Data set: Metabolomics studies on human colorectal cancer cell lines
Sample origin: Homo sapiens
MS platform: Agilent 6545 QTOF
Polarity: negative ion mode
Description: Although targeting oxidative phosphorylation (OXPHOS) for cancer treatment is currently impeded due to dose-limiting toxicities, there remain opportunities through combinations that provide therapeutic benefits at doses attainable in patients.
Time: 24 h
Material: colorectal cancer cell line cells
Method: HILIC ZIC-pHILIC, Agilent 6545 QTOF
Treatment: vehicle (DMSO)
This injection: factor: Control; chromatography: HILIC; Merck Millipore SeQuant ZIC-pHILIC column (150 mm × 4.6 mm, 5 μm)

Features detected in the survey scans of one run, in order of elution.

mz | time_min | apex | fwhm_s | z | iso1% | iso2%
82.966 | 9.72 | 8.3e3 | 24 | - | - | -
265.148 | 9.72 | 2.3e3 | 51 | - | - | -
379.931 | 9.74 | 2.2e3 | 57 | - | - | -
253.015 | 9.74 | 2.1e3 | 5 | - | - | -
258.940 | 9.83 | 3.3e3 | 39 | - | - | -
544.992 | 9.83 | 2.8e3 | 5 | - | - | -
166.070 | 9.84 | 2.7e3 | 16 | - | - | -
189.034 | 9.87 | 3.1e3 | 38 | - | - | -
130.065 | 9.89 | 4.4e3 | 28 | - | - | -
130.051 | 9.90 | 8.5e3 | 30 | - | - | -
326.031 | 9.92 | 3.3e3 | 101 | - | - | -
164.034 | 9.92 | 3.2e3 | 62 | - | - | -
250.976 | 9.92 | 2.5e3 | 80 | - | - | -
416.112 | 9.93 | 3.7e3 | 9 | - | - | -
353.100 | 9.94 | 2.5e3 | 63 | - | - | -
471.966 | 9.96 | 2.2e3 | 11 | - | - | -
166.033 | 9.97 | 6.9e3 | 28 | - | - | -
79.958 | 10.02 | 2.2e3 | 99 | - | - | -
216.087 | 10.02 | 2.2e3 | 39 | - | - | -
418.099 | 10.04 | 3.1e3 | 6 | - | - | -
295.002 | 10.06 | 2.8e3 | 18 | - | - | -
435.105 | 10.10 | 9.6e3 | 4 | - | - | -
416.112 | 10.10 | 3.8e3 | 38 | - | - | -
444.996 | 10.10 | 3.5e3 | 11 | - | - | -
342.025 | 10.10 | 3.0e3 | 141 | - | - | -
94.005 | 10.11 | 2.4e3 | 56 | - | - | -
293.197 | 10.11 | 2.1e3 | 20 | - | - | -
562.899 | 10.13 | 3.9e3 | 5 | - | - | -
297.173 | 10.13 | 3.1e3 | 107 | - | - | -
135.045 | 10.13 | 2.4e3 | 31 | - | - | -
373.083 | 10.14 | 3.0e3 | 47 | - | - | -
190.072 | 10.16 | 5.4e3 | 22 | - | - | -
190.088 | 10.16 | 2.8e3 | 22 | - | - | -
73.030 | 10.18 | 2.4e3 | 28 | - | - | -
120.053 | 10.19 | 5.0e3 | 19 | - | - | -
60.993 | 10.19 | 4.6e3 | 36 | - | - | -
172.061 | 10.20 | 2.9e3 | 23 | - | - | -
373.087 | 10.21 | 3.2e3 | 7 | - | - | -
544.992 | 10.21 | 2.9e3 | 16 | - | - | -
61.004 | 10.21 | 2.3e3 | 36 | - | - | -
187.108 | 10.22 | 2.5e3 | 30 | - | - | -
196.029 | 10.23 | 2.5e3 | 22 | - | - | -
122.982 | 10.24 | 2.3e3 | 151 | - | - | -
169.114 | 10.24 | 2.1e3 | 26 | - | - | -
247.459 | 10.25 | 3.0e3 | 9 | - | - | -
435.105 | 10.27 | 8.3e3 | 11 | 1 | 31 | -
157.050 | 10.28 | 2.1e3 | 18 | - | - | -
227.092 | 10.30 | 3.0e3 | 45 | - | - | -
353.100 | 10.31 | 2.2e3 | 6 | - | - | -
342.025 | 10.32 | 2.4e3 | 41 | - | - | -
189.034 | 10.33 | 2.6e3 | 12 | - | - | -
494.993 | 10.34 | 3.2e3 | 11 | - | - | -
336.897 | 10.34 | 3.0e3 | 81 | - | - | -
326.031 | 10.34 | 2.6e3 | 17 | - | - | -
293.197 | 10.36 | 2.2e3 | 10 | - | - | -
190.031 | 10.37 | 5.1e3 | 268 | - | - | -
255.252 | 10.37 | 2.3e3 | 76 | - | - | -
253.018 | 10.37 | 2.3e3 | 66 | - | - | -
173.093 | 10.43 | 8.1e3 | 32 | - | - | -
560.900 | 10.43 | 7.6e3 | 10 | - | - | -
298.913 | 10.46 | 2.6e3 | 83 | - | - | -
173.109 | 10.49 | 4.8e3 | 30 | - | - | -
339.221 | 10.49 | 2.3e3 | 47 | - | - | -
373.083 | 10.50 | 3.3e3 | 83 | - | - | -
411.089 | 10.51 | 2.3e3 | 65 | - | - | -
247.460 | 10.52 | 3.2e3 | 6 | - | - | -
418.099 | 10.54 | 3.6e3 | 7 | - | - | -
471.967 | 10.55 | 2.4e3 | 26 | - | - | -
444.996 | 10.56 | 3.4e3 | 10 | - | - | -
280.903 | 10.56 | 2.2e3 | 22 | - | - | -
544.992 | 10.57 | 2.7e3 | 9 | - | - | -
231.004 | 10.58 | 4.7e3 | 124 | - | - | -
435.106 | 10.63 | 9.0e3 | 28 | - | - | -
111.033 | 10.63 | 2.5e3 | 27 | - | - | -
320.895 | 10.63 | 2.2e3 | 90 | - | - | -
295.002 | 10.64 | 2.6e3 | 91 | - | - | -
560.900 | 10.65 | 7.8e3 | 24 | - | - | -
188.052 | 10.65 | 2.9e3 | 122 | - | - | -
189.037 | 10.67 | 2.7e3 | 18 | - | - | -
193.050 | 10.67 | 2.5e3 | 34 | - | - | -
111.019 | 10.68 | 5.7e3 | 24 | - | - | -
326.030 | 10.69 | 3.8e3 | 20 | - | - | -
138.001 | 10.69 | 2.4e3 | 41 | - | - | -
494.993 | 10.70 | 2.7e3 | 7 | - | - | -
72.046 | 10.74 | 2.2e3 | 18 | - | - | -
603.986 | 10.75 | 2.5e3 | 5 | - | - | -
338.058 | 10.77 | 4.0e3 | 8 | - | - | -
116.035 | 10.80 | 7.5e3 | 25 | - | - | -
391.092 | 10.81 | 2.2e3 | 53 | - | - | -
247.459 | 10.82 | 2.9e3 | 5 | - | - | -
306.058 | 10.83 | 4.2e3 | 24 | - | - | -
306.077 | 10.83 | 2.7e3 | 28 | - | - | -
98.025 | 10.85 | 4.2e3 | 23 | - | - | -
74.025 | 10.86 | 4.9e3 | 24 | - | - | -
116.048 | 10.89 | 3.5e3 | 26 | - | - | -
189.033 | 10.89 | 2.4e3 | 16 | - | - | -
189.038 | 10.90 | 2.1e3 | 11 | - | - | -
74.036 | 10.91 | 2.7e3 | 25 | - | - | -
161.080 | 10.91 | 2.5e3 | 24 | - | - | -
538.959 | 10.91 | 2.2e3 | 187 | - | - | -
